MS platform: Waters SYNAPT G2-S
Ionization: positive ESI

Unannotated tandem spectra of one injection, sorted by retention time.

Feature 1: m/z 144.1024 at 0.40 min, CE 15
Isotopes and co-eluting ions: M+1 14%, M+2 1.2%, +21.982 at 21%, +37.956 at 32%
main peaks (above 15% of base peak): 133.1601,136.9697,144.1063

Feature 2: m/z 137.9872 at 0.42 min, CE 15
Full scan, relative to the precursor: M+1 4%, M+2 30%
main peaks (above 15% of base peak): 138.0538

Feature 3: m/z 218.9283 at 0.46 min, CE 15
main peaks (above 15% of base peak): 107.0483,118.9192,129.9004,134.9174,141.0436,142.0659,143.0721,149.9261,157.0640

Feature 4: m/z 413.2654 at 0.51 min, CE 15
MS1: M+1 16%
main peaks (above 15% of base peak): 133.8555,211.7969,217.1491,223.9606,248.8259,273.2152,293.8297,315.1281,329.8301,395.3746

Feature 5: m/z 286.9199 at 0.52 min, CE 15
main peaks (above 15% of base peak): 144.1020,171.8554,192.1149,197.9422,209.8709,212.8730,226.0809,227.8826,228.2149,246.8945

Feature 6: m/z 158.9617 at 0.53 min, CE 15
main peaks (above 15% of base peak): 133.0642,140.0655

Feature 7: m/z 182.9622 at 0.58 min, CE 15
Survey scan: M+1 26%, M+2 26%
main peaks (above 15% of base peak): 100.9773,106.9440,124.9406,126.9735,136.0587,144.9903,162.9940,164.9834,166.0942,167.9697

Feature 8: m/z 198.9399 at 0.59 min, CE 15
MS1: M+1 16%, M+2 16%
main peaks (above 15% of base peak): 100.9729,108.9624,109.9623,110.9604,124.9390,126.0374,130.9373,138.9214,145.9734,153.1541

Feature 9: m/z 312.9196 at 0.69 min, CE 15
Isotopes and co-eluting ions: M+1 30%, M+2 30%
main peaks (above 15% of base peak): 114.8914,164.9313,164.9352,180.9048,182.9000,186.9160,196.8691,196.8770,196.8842,239.9877

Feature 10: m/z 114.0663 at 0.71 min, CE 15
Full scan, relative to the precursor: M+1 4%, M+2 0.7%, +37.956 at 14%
main peaks (above 15% of base peak): 114.0660
other peaks (below 15%): 100.1178,100.1270,101.9300,102.8560,104.9177,106.1008,108.0461,108.8764,112.1364

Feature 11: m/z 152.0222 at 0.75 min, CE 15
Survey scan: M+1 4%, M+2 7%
main peaks (above 15% of base peak): 136.9340

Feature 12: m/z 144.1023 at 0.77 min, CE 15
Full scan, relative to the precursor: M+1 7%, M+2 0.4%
main peaks (above 15% of base peak): 144.1021
other peaks (below 15%): 102.0546

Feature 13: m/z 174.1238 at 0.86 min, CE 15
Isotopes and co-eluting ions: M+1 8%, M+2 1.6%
main peaks (above 15% of base peak): 103.0525,104.0509,114.0547,114.8910,115.0527,130.0672,132.0447,148.0989,156.0687,174.1240

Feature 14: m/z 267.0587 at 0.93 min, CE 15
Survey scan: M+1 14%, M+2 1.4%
main peaks (above 15% of base peak): 110.0718,119.0348,127.9009,134.0598,136.0609,138.0700,190.0770,202.0721,221.0660,267.0625

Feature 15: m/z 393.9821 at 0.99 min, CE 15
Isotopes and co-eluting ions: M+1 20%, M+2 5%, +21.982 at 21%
main peaks (above 15% of base peak): 101.9746,101.9788,116.0323,131.9499,131.9545,145.9662,155.9511,184.0966,189.0557,201.9563

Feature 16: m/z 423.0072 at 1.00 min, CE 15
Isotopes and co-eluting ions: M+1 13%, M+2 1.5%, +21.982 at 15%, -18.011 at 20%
main peaks (above 15% of base peak): 124.9914,136.9313,150.9687,168.9789,239.0390
other peaks (below 15%): 140.9860,143.0015,144.9797,215.0479,318.0447

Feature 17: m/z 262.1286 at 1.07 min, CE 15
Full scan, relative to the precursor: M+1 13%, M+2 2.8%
main peaks (above 15% of base peak): 103.0386,115.9654,133.0429,133.0731,134.9000,136.0761,147.0437,164.9203,220.0737,262.1319

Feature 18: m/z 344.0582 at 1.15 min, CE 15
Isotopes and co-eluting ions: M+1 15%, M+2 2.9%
main peaks (above 15% of base peak): 148.0098,150.0897,167.0406,168.1019,171.9300,215.0153,267.9854,280.1151,285.0378,344.0595

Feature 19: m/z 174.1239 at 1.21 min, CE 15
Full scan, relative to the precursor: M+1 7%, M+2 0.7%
main peaks (above 15% of base peak): 102.9524,103.0529,130.0652,136.9294,139.0038,140.0061,156.0790,174.1258

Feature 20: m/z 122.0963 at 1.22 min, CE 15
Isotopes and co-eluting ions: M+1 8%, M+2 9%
main peaks (above 15% of base peak): 107.0709,108.0761,122.0931

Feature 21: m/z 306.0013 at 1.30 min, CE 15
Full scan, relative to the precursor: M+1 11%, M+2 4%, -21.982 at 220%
main peaks (above 15% of base peak): 125.9934,131.0683,209.0196,209.8709,224.8808,226.0491,235.0643,239.9605,260.9828,283.1570

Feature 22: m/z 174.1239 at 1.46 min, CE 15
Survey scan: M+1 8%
main peaks (above 15% of base peak): 104.0698,107.0463,118.9223,121.8343,123.0784,125.0707,126.0748,131.0325,163.1053,174.1238

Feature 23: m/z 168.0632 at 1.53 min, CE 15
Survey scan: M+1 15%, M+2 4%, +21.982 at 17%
main peaks (above 15% of base peak): 105.0453,110.0705,112.9601,124.0529,124.0847,133.0170,141.0395,149.0398,150.0339,156.0660

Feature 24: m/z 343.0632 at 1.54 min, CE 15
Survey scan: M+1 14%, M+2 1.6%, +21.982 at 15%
main peaks (above 15% of base peak): 110.1205,148.0329,148.0387,167.0285,167.0328,176.0322,199.0215,199.0891,238.0230,254.9566

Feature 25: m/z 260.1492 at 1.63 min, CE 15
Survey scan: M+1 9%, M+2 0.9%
main peaks (above 15% of base peak): 100.0461,123.1199,138.9597,144.1021,155.1166,162.0018,175.9813,200.0334,218.1655,260.1489

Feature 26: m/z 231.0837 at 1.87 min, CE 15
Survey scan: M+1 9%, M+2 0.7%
main peaks (above 15% of base peak): 102.0527,115.0544,125.0823,146.0870,150.0548,157.0542,184.0982,185.0690,215.0853,231.0828

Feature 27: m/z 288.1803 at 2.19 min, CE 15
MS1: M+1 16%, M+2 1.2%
main peaks (above 15% of base peak): 118.0406,288.1799
other peaks (below 15%): 110.9477,125.9442,145.0481,154.0666,160.0799,171.0932,195.0930,280.3337

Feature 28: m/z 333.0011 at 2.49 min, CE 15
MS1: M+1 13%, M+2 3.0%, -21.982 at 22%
main peaks (above 15% of base peak): 128.0501,130.0644,175.0246,211.0779,219.9672,240.1205,253.0394,263.0431,276.1463,319.1446

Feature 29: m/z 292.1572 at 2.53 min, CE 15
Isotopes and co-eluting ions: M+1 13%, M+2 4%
main peaks (above 15% of base peak): 121.0652,130.0488,130.0851,144.1013,162.9853,177.0083,196.0875,210.9518,233.0837,292.1565

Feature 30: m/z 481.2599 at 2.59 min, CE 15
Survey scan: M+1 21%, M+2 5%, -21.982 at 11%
main peaks (above 15% of base peak): 203.0698,304.1526
other peaks (below 15%): 115.0548,137.0588,143.0489,171.0439,175.0731,204.0754,305.1586,307.1517

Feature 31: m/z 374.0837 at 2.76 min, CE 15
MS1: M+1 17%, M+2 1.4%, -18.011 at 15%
main peaks (above 15% of base peak): 102.0913,103.0545,131.0488,149.0597,193.0854,294.1688
other peaks (below 15%): 123.0457,276.1601,295.1703,374.0833

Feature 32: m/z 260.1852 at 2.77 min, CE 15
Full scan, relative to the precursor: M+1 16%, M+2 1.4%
main peaks (above 15% of base peak): 105.0685,131.0501,156.0807,160.0549,170.0854,171.9924,173.0578,173.0870,175.0545,203.0662

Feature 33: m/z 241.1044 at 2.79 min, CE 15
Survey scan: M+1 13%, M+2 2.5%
main peaks (above 15% of base peak): 129.0704,133.9762,147.9825,160.9908,163.0052,170.0644,172.1095,200.0692
other peaks (below 15%): 132.9710,149.0290

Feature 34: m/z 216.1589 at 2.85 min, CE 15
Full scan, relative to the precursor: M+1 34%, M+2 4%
main peaks (above 15% of base peak): 115.0527,117.0694,132.0759,144.0810,145.0757,154.0660,160.9685,177.1252,180.1356,185.0419

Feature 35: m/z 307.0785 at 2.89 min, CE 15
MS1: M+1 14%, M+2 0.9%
main peaks (above 15% of base peak): 147.0114,147.9831,163.0067
other peaks (below 15%): 119.9876,164.0111,165.0227,165.9931,181.0154,226.9695,237.1027

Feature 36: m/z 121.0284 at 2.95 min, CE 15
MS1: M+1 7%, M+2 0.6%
main peaks (above 15% of base peak): 103.9253,108.1307,111.0332,118.9436,119.0882,121.0267

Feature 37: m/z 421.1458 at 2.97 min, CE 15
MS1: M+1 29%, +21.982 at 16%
main peaks (above 15% of base peak): 130.0676,170.0584,170.0634,210.0894,245.1127,245.1254,247.0941,249.1443,276.0749,311.1408

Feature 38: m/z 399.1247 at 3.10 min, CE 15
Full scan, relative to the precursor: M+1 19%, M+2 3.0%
main peaks (above 15% of base peak): 181.0845,223.0941,227.1255
other peaks (below 15%): 190.0332,199.1114,216.0685,224.1005,278.0574,295.9918,354.9788

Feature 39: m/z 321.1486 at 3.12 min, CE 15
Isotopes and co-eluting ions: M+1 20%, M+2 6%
main peaks (above 15% of base peak): 148.9656,223.1503,223.1695,233.0039,233.0720,243.1352,249.1452,258.1549,289.9540,321.1446

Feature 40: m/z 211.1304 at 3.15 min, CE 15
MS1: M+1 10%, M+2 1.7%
main peaks (above 15% of base peak): 100.9314,101.9606,109.0511,125.0417,140.9592,168.0689,170.0495,171.0342,189.0926,211.1299

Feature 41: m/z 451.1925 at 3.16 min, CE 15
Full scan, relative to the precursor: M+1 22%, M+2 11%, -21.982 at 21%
main peaks (above 15% of base peak): 275.1602,277.1761
other peaks (below 15%): 139.0767,153.0770,275.1178,276.1657,276.1724,277.1142,278.1814,451.1906

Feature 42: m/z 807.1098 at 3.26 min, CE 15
main peaks (above 15% of base peak): 218.0789,317.7447,461.2007,546.6764,571.4186,654.5826,759.7114,761.3747,789.2227,807.1017

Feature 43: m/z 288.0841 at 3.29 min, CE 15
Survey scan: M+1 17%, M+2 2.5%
main peaks (above 15% of base peak): 102.9424,128.0586,129.0344,147.1152,161.0279,163.0343,167.0831,186.0828,216.9958,229.0930

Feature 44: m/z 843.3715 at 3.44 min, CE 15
main peaks (above 15% of base peak): 838.8525,843.3702
other peaks (below 15%): 772.3469,808.0952,814.9001,828.1174,835.2680,837.5873,839.1389,840.2269

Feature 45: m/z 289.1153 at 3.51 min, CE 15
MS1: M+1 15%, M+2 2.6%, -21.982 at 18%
main peaks (above 15% of base peak): 115.0558,121.0839,131.0474,156.0457,175.0087,201.1019,203.0710,205.0535,232.1441,289.1155

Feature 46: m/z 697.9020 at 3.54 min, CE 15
main peaks (above 15% of base peak): 224.0262,283.1424,288.0547,397.0302,467.2520,603.6499,627.1165,654.8588,656.4306,672.6785

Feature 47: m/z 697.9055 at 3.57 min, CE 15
main peaks (above 15% of base peak): 170.0804,205.9644,224.8267,257.1263,284.1620,294.0763,347.9094,408.9446,544.1532,688.8849

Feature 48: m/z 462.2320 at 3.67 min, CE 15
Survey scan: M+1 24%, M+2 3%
main peaks (above 15% of base peak): 125.0968,161.0456,188.1414,329.9840,382.9586,462.2294
other peaks (below 15%): 147.9952,175.0078,341.0485,423.8457

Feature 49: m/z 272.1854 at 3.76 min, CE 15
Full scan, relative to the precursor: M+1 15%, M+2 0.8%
main peaks (above 15% of base peak): 102.1164,146.1069,161.9045,166.0746,169.0789,198.9506,213.1123,220.1720,226.1838,238.1770

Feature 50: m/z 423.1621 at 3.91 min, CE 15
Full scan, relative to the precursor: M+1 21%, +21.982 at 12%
main peaks (above 15% of base peak): 147.0439,247.1248,247.1322,247.1371,248.1323,249.1094,251.1248,307.0940,326.8008,367.1145

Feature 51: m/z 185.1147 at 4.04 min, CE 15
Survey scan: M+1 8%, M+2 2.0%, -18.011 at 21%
main peaks (above 15% of base peak): 102.9523,103.9581,106.0512,119.0464,126.0914,128.0600,151.0121,152.0646,165.0256,171.0136

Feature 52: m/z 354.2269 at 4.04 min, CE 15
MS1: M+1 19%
main peaks (above 15% of base peak): 105.0678,119.0836,133.0991,133.1044,265.1092,286.1820,336.2126,354.2322
other peaks (below 15%): 178.0357,309.1396

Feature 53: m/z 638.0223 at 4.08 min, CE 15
main peaks (above 15% of base peak): 127.0855,130.0974,141.1028,145.0600,159.1149,175.1189,214.0794,245.0419,355.1777,543.3226

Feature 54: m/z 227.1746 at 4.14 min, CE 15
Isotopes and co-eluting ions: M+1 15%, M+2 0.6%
main peaks (above 15% of base peak): 103.0530,108.9240,116.0466,130.0635,132.9042,137.0263,141.0683,149.9046,160.9906,174.0803

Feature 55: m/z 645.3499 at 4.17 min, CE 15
main peaks (above 15% of base peak): 390.2099,605.2911,645.3508
other peaks (below 15%): 295.0964,316.8058,464.5662,465.1304,476.1571,569.7964,634.3284

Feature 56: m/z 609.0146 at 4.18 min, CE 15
main peaks (above 15% of base peak): 114.0936,136.0761,181.0969,390.1726,407.2748,440.4979,468.4371,547.2445,552.7938,595.8499

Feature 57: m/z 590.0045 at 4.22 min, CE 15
main peaks (above 15% of base peak): 116.0721,127.0877,159.1108,331.0480,446.1642,453.9900,471.1990,506.9083,530.0172,543.3183

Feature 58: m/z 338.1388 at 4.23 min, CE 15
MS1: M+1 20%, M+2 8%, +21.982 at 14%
main peaks (above 15% of base peak): 111.9814,144.0564,145.0589,160.0750,167.0816,171.8574,189.1625,191.0822,199.0116,260.1543

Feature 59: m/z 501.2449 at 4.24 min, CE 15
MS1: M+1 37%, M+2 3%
main peaks (above 15% of base peak): 501.2445
other peaks (below 15%): 153.0553,169.0823,197.0811,227.0598,231.1041,243.0320,293.1449,305.0795,457.2556

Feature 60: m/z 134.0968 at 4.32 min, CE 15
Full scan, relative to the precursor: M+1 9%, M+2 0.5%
main peaks (above 15% of base peak): 107.0755,118.0664,121.0830,132.0829,134.1004

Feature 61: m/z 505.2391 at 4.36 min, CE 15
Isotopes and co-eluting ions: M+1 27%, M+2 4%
main peaks (above 15% of base peak): 331.0814,505.2389
other peaks (below 15%): 185.0407,316.0589,331.1867,343.1808,343.1905,367.9090,406.8493,466.0229

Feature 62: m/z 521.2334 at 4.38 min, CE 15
main peaks (above 15% of base peak): 180.1052,181.0102,199.0195,232.7920,237.1683,325.1038,329.2131,345.2043,347.0754,521.2322

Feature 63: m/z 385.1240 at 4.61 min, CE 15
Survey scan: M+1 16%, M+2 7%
main peaks (above 15% of base peak): 105.0694,107.0831,107.0906,131.0853,142.0265,145.1028,147.0661,167.0899,173.1328,224.0456

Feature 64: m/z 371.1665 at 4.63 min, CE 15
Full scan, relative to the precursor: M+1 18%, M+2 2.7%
main peaks (above 15% of base peak): 110.1136,113.9340,144.9184,162.1066,203.1683,209.8767,269.7648,275.0478,298.8151,320.6535

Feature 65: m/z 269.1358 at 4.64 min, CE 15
main peaks (above 15% of base peak): 109.0636,116.9291,119.0867,126.8759,133.0668,136.0851,167.0872,179.1368,194.0851,216.0948

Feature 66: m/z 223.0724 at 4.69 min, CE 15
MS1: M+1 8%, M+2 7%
main peaks (above 15% of base peak): 122.1486,130.0660,132.1682,135.9707,147.0900,179.0461,191.2430,210.0060,211.2251,221.1143

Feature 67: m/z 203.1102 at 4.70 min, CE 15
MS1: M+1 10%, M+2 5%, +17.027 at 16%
main peaks (above 15% of base peak): 107.0890,116.9599,127.8650,132.0889,133.1027,148.0760,159.9666,184.8357,190.8985,199.1299

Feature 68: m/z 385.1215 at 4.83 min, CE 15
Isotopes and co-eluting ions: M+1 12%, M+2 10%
main peaks (above 15% of base peak): 154.0928,194.9921,249.0087,285.2469,309.3608,321.3447,327.9737,338.1595,344.6636,364.6838

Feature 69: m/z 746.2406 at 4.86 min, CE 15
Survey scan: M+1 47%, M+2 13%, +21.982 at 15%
main peaks (above 15% of base peak): 139.9555,206.7806,333.2976,369.1450,380.0914,400.0903,423.7183,457.1123,649.6508,675.5871

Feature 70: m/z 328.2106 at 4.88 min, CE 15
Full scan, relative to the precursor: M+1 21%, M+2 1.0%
main peaks (above 15% of base peak): 109.0635,125.0966,137.0594,141.9427,164.0436,209.8716,227.8851,250.8975,280.7494
other peaks (below 15%): 318.3174

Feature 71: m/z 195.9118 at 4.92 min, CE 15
main peaks (above 15% of base peak): 107.9725,116.9765,120.9531,129.0660,142.0760,152.0641,154.0463,155.1215,181.0520,185.0711

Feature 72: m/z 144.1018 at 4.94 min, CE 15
main peaks (above 15% of base peak): 127.0544,128.0612,129.0665,144.1047

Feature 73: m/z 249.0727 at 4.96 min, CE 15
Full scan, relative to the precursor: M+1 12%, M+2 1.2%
main peaks (above 15% of base peak): 132.9045,149.9066,150.9159,167.9153,192.9365,203.1089
other peaks (below 15%): 148.9100,161.0591,167.9209,238.9734

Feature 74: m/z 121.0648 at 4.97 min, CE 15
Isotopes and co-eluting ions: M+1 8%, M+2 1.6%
main peaks (above 15% of base peak): 111.9228

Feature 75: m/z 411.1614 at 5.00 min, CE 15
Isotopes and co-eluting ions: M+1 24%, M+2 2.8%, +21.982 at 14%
main peaks (above 15% of base peak): 105.0695,156.1045,166.9643,187.1091,195.0922,237.1084,237.1405,238.1122,277.0394,311.8352

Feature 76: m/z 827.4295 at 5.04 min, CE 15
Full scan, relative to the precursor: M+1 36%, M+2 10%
main peaks (above 15% of base peak): 169.0988,194.9588,300.1338,300.1418,442.1656,528.2624,599.3150,641.3280,642.3365,731.9433

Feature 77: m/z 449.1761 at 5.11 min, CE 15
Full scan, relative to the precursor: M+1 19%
main peaks (above 15% of base peak): 276.1585,449.1756
other peaks (below 15%): 123.0448,155.1253,227.1178,227.1281,277.1634,286.1134,389.0726,389.1718

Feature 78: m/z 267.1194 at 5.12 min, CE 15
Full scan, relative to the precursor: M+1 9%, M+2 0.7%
main peaks (above 15% of base peak): 105.0688,115.0574,123.0817,152.0769,156.8918,188.0767,210.8866,225.0143,245.1153,267.1230

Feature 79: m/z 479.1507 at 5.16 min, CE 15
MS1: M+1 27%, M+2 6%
main peaks (above 15% of base peak): 303.1203,304.1238
other peaks (below 15%): 176.8721,199.1504,219.0167,261.8852,297.7529,316.7595,363.2123,474.6822

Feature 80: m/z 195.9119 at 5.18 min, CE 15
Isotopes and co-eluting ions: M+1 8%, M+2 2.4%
main peaks (above 15% of base peak): 113.9609,113.9649,118.9194,138.9656,141.0722,155.0702,156.9772,158.0030,165.0678,191.0700

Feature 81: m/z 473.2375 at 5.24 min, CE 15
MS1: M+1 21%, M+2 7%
main peaks (above 15% of base peak): 123.0549,133.1595,166.0852,169.0595,180.1003,245.1620
other peaks (below 15%): 120.0356,122.0929,127.1637,290.2628

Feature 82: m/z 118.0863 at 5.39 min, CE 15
main peaks (above 15% of base peak): 118.0872

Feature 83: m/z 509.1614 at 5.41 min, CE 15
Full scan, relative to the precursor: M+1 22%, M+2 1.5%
main peaks (above 15% of base peak): 112.0762,137.9385,155.0403,167.0848,239.0007,245.0038,280.0377,343.2086,356.1645,423.7437

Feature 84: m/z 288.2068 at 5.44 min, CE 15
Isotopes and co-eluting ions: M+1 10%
main peaks (above 15% of base peak): 109.0749,144.1020,144.8665,145.1051,146.1035,181.0748,205.0323,205.0658,223.9934,288.2068

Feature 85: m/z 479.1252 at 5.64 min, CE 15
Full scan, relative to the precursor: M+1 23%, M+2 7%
main peaks (above 15% of base peak): 165.0262,191.0718,287.1668,303.0916,307.9049,334.1267,367.8882,428.8336,434.1725,479.1209

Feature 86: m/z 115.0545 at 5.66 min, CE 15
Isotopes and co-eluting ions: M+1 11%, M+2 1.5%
main peaks (above 15% of base peak): 115.0504

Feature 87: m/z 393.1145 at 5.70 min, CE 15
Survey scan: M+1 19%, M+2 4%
main peaks (above 15% of base peak): 108.0457,115.9103,143.1592,217.0830,299.7597,322.3814,356.3686,373.8080
other peaks (below 15%): 211.9995,374.9855

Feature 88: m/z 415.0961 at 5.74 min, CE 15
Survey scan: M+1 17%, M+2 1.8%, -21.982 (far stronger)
main peaks (above 15% of base peak): 125.0598,163.0746,272.0082,297.0127,309.6622,310.0896,310.8033,339.8237,355.1829,365.2326

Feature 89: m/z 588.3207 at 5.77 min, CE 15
main peaks (above 15% of base peak): 120.0803,233.1622,327.7520,378.8074,380.2894,427.1705,449.0851,454.2799,474.3382,588.3190

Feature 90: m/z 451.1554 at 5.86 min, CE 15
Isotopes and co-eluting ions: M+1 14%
main peaks (above 15% of base peak): 203.0665,223.1112,247.1534,275.1494,275.1609,276.0511,276.1571,277.1752,417.0915,437.7534

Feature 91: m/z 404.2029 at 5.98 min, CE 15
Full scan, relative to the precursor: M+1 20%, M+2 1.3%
main peaks (above 15% of base peak): 119.0874,128.0590,159.0797,187.0741,217.0829,226.2376,276.0657,344.1869,345.1887,404.2080

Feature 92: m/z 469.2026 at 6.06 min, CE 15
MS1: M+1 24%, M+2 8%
main peaks (above 15% of base peak): 293.1712
other peaks (below 15%): 165.0894,227.1193,236.1049,294.1747,345.1812,351.8813

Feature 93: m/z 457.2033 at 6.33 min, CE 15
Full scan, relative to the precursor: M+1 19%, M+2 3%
main peaks (above 15% of base peak): 281.1726
other peaks (below 15%): 282.1733,282.1785,288.9231,457.1974,457.2067

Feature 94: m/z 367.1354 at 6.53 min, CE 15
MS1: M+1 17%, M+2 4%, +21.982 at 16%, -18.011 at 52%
main peaks (above 15% of base peak): 125.9786,137.0587,143.0861,179.0692,181.0102,189.0524,195.0764,221.1373,288.1577,341.1211

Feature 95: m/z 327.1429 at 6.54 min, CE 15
main peaks (above 15% of base peak): 165.0907,166.0941,183.1016
other peaks (below 15%): 109.0286,144.1021,184.1043

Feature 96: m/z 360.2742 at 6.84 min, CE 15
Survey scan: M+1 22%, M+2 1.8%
main peaks (above 15% of base peak): 130.0762,135.0254,136.9926,141.0696,143.0858,159.0815,176.0063,211.1041,222.0919,342.2768

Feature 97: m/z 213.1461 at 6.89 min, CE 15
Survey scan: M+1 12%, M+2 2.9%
main peaks (above 15% of base peak): 128.0581,128.0623,129.0719,141.0686,142.0761,169.0787,172.9863,197.1281,198.0670,199.0818

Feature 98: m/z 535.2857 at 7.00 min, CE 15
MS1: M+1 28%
main peaks (above 15% of base peak): 359.2553,360.2583,535.2863
other peaks (below 15%): 361.2400

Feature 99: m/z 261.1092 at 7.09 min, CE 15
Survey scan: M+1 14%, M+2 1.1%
main peaks (above 15% of base peak): 108.0560,120.0802,128.0650,131.0901,144.0941,147.0782,151.9272,188.0787,215.1146,245.1121

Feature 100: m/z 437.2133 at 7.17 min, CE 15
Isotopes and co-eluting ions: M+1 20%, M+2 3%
main peaks (above 15% of base peak): 137.0988,140.0669,191.2264,199.0203,221.1326,224.9554,247.1315,311.1431,357.1784,437.2138
